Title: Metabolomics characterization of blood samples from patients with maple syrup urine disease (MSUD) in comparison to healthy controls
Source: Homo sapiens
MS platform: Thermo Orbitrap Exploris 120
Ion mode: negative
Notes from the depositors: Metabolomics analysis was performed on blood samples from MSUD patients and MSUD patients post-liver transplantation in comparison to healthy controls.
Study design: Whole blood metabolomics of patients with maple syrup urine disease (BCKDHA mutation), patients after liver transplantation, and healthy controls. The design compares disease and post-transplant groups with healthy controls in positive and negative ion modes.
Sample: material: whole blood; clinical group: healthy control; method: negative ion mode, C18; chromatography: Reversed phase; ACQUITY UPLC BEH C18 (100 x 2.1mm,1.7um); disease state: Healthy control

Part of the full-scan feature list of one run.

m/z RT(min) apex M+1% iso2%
243.0752 0.49 1.7e5 - -
216.0280 0.49 7.4e5 - -
148.9801 0.49 7.1e5 - -
299.0026 0.49 7.1e5 - -
186.0174 0.49 6.7e5 - -
283.0286 0.49 6.6e5 - -
408.9676 0.49 6.5e5 - -
518.9095 0.49 5.9e5 - -
478.9958 0.49 5.6e5 - -
188.9995 0.49 5.5e5 - -
164.9539 0.49 5.3e5 - -
219.0101 0.49 4.8e5 - -
231.0360 0.49 4.6e5 - -
240.9523 0.49 4.0e5 - -
218.9944 0.49 3.8e5 - -
381.0056 0.49 3.8e5 - -
214.0486 0.49 3.6e5 - -
396.9795 0.49 3.3e5 - -
284.9786 0.49 3.0e5 - -
203.0207 0.49 3.0e5 - -
422.9305 0.49 2.9e5 - -
229.0233 0.49 2.6e5 - -
463.0091 0.49 2.2e5 - -
483.9340 0.49 1.5e5 - -
230.0646 0.50 6.5e5 - -
725.0117 0.50 5.5e5 - -
324.0467 0.50 5.4e5 - -
693.0643 0.50 5.4e5 - -
316.0598 0.50 6.0e5 - -
298.1144 0.50 5.7e5 - -
306.0668 0.50 4.4e5 - -
325.1253 0.50 2.8e5 - -
268.1039 0.50 2.8e5 - -
604.0702 0.50 2.7e5 - -
241.0930 0.50 2.5e5 - -
316.1167 0.50 2.5e5 - -
277.0331 0.50 2.4e5 - -
711.0361 0.50 2.3e5 - -
359.1194 0.50 2.2e5 - -
149.0456 0.51 5.9e5 - -
131.0350 0.51 5.2e5 - -
131.0826 0.51 4.8e5 - -
341.9995 0.51 4.6e5 - -
271.1035 0.51 4.5e5 - -
85.0295 0.51 2.1e5 - -
417.9275 0.51 1.7e5 - -
220.1190 0.51 1.6e5 - -
325.1618 0.51 1.5e5 - -
287.0521 0.51 1.6e5 - -
80.0016 0.51 7.9e4 - -
169.0118 0.51 4.6e5 - -
251.0773 0.51 2.0e5 - -
133.0506 0.51 1.5e5 - -
191.0197 0.52 2.8e5 - -
210.0383 0.52 2.6e5 - -
184.9857 0.52 2.1e5 - -
581.9003 0.52 1.9e5 - -
659.8850 0.52 1.0e5 - -
219.0454 0.52 7.5e4 - -
280.4505 0.52 7.5e5 - -
458.9284 0.52 7.5e5 - -
543.9446 0.52 7.2e5 - -
348.0368 0.52 6.4e5 - -
422.9697 0.52 6.2e5 - -
527.9705 0.52 4.3e5 - -
742.0686 0.52 4.2e5 - -
468.9570 0.52 2.8e5 - -
78.9586 0.52 2.4e5 - -
117.0194 0.52 2.3e5 - -
190.0178 0.52 2.1e5 - -
621.9294 0.52 2.1e5 - -
212.0209 0.52 2.0e5 - -
565.9261 0.52 1.8e5 - -
232.0826 0.52 1.8e5 - -
227.9948 0.52 1.5e5 - -
252.0392 0.52 1.1e5 - -
203.9947 0.53 6.9e5 - -
188.0208 0.53 6.1e5 - -
401.1300 0.53 5.3e5 - -
136.8917 0.53 4.7e5 - -
185.0222 0.53 3.4e5 - -
198.0497 0.53 3.1e5 - -
129.0193 0.53 2.9e5 - -
281.4482 0.53 2.8e5 - -
264.4740 0.53 2.8e5 - -
168.0181 0.53 2.8e5 - -
272.0889 0.53 2.6e5 - -
133.0143 0.53 2.5e5 - -
387.1144 0.53 2.4e5 - -
221.0667 0.53 1.9e5 - -
147.0299 0.53 1.7e5 - -
157.0618 0.53 1.3e5 - -
96.0203 0.53 7.9e4 - -
587.9793 0.53 6.6e5 - -
178.0180 0.53 6.5e5 - -
130.0510 0.53 6.0e5 - -
401.9911 0.53 5.6e5 - -
226.9964 0.53 5.3e5 - -
417.9650 0.53 5.2e5 - -
212.0330 0.53 4.9e5 - -
596.0205 0.53 4.9e5 - -
196.0591 0.53 4.8e5 - -
163.0612 0.53 4.6e5 - -
499.9550 0.53 4.6e5 - -
209.0667 0.53 4.5e5 - -
293.4859 0.53 4.2e5 - -
288.1202 0.53 4.2e5 - -
418.1123 0.53 3.9e5 - -
625.9351 0.53 3.8e5 - -
444.0330 0.53 3.6e5 - -
260.0720 0.53 3.5e5 - -
665.2148 0.53 3.0e5 - -
561.9553 0.53 2.9e5 - -
235.9736 0.53 2.6e5 - -
609.9611 0.53 2.5e5 - -
263.9767 0.53 2.4e5 - -
419.9624 0.53 2.2e5 - -
172.9942 0.53 2.2e5 - -
183.0065 0.53 2.1e5 - -
245.1142 0.53 2.0e5 - -
217.0484 0.53 1.9e5 - -
286.4781 0.53 1.7e5 - -
259.0225 0.53 1.6e5 - -
173.0455 0.53 1.5e5 - -
117.9287 0.53 1.2e5 - -
299.0025 0.54 7.0e5 - -
715.8010 0.54 6.4e5 56 -
178.9782 0.54 4.2e5 - -
381.0056 0.54 3.4e5 - -
545.9813 0.54 3.0e5 - -
537.9109 0.54 2.8e5 - -
269.0130 0.54 2.7e5 - -
168.0779 0.54 2.6e5 - -
284.9870 0.54 2.3e5 - -
521.9370 0.54 2.1e5 - -
222.0983 0.54 2.0e5 - -
197.0222 0.54 1.9e5 - -
258.9840 0.54 1.9e5 - -
152.9366 0.54 1.7e5 - -
208.9859 0.54 1.6e5 - -
162.9654 0.54 1.4e5 - -
173.0931 0.54 1.4e5 - -
209.0223 0.54 1.3e5 - -
285.0263 0.54 1.3e5 - -
99.0088 0.54 9.4e4 - -
220.0826 0.54 4.2e5 - -
312.1302 0.54 4.2e5 - -
217.0031 0.54 3.3e5 - -
147.9588 0.54 1.8e5 - -
294.1194 0.54 1.5e5 - -
134.0473 0.54 1.3e5 - -
243.0623 0.55 6.0e5 - -
118.0510 0.55 4.9e5 - -
279.0390 0.55 4.0e5 - -
280.1402 0.55 2.4e5 - -
184.0979 0.55 1.8e5 - -
200.0330 0.55 1.4e5 - -
281.0361 0.55 1.3e5 - -
154.9338 0.55 9.0e4 - -
261.0788 0.55 7.8e4 - -
156.0279 0.55 7.7e4 - -
214.0487 0.55 7.5e5 - -
197.0680 0.55 6.5e5 - -
333.0941 0.55 6.2e5 - -
217.0120 0.55 6.0e5 - -
198.0748 0.55 5.9e5 - -
267.0723 0.55 5.7e5 - -
228.0853 0.55 5.2e5 - -
329.1091 0.55 3.7e5 - -
278.0437 0.55 3.1e5 - -
190.0043 0.55 2.9e5 - -
174.0303 0.55 2.8e5 - -
173.0092 0.55 2.2e5 - -
262.0697 0.55 2.2e5 - -
253.9992 0.55 2.0e5 - -
78.9589 0.55 1.9e5 - -
184.0595 0.55 1.9e5 - -
388.8564 0.55 1.8e5 - -
247.0449 0.55 1.7e5 - -
208.9637 0.55 1.5e5 - -
314.8849 0.55 1.3e5 - -
238.0252 0.55 1.2e5 - -
263.0773 0.55 1.1e5 - -
151.0262 0.55 1.1e5 - -
224.0234 0.55 1.1e5 - -
412.8618 0.55 1.1e5 - -
236.0210 0.55 1.0e5 - -
390.9528 0.55 9.7e4 - -
404.8304 0.55 9.7e4 - -
271.0917 0.56 4.4e5 - -
148.0438 0.56 3.6e5 - -
328.9006 0.56 3.6e5 - -
410.9035 0.56 3.5e5 - -
349.0043 0.56 2.9e5 - -
360.1300 0.56 2.6e5 - -
214.9495 0.56 2.0e5 - -
433.0116 0.56 1.9e5 - -
241.0121 0.56 1.6e5 - -
325.1253 0.56 1.6e5 - -
410.9649 0.56 1.6e5 - -
